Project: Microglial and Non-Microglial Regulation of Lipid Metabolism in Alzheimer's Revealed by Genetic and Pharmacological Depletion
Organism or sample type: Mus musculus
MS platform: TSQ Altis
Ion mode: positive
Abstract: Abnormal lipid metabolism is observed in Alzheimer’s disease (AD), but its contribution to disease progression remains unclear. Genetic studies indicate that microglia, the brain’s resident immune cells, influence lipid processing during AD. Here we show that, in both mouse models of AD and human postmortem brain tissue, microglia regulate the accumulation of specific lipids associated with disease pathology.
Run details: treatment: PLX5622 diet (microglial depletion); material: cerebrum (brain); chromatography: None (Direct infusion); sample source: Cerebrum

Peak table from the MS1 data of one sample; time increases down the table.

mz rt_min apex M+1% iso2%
778.0 0.06 3.2e5 - -
544.7 0.06 2.7e5 - -
702.7 0.09 2.2e5 - -
688.2 0.10 2.6e5 - -
559.8 0.10 1.8e5 - -
765.9 0.11 3.0e5 - -
526.4 0.11 2.8e5 - -
728.8 0.14 5.9e5 - -
686.3 0.14 5.2e5 - -
753.7 0.14 4.2e5 - -
696.2 0.14 3.8e5 - -
667.7 0.14 3.4e5 - -
720.9 0.14 3.3e5 - -
709.3 0.14 2.2e5 - -
665.8 0.15 2.8e5 - -
771.2 0.16 2.1e5 - -
575.6 0.17 1.4e6 - -
548.5 0.19 3.6e5 - -
704.1 0.19 3.1e5 - -
666.7 0.19 2.8e5 - -
749.8 0.19 2.2e5 - -
752.8 0.19 2.1e5 - -
577.9 0.20 1.1e6 - -
614.9 0.20 7.5e5 - -
610.9 0.20 4.1e5 - -
551.5 0.20 3.1e5 - -
825.4 0.20 2.8e5 - -
646.8 0.20 2.8e5 - -
717.7 0.21 3.2e5 - -
540.9 0.25 3.8e5 - -
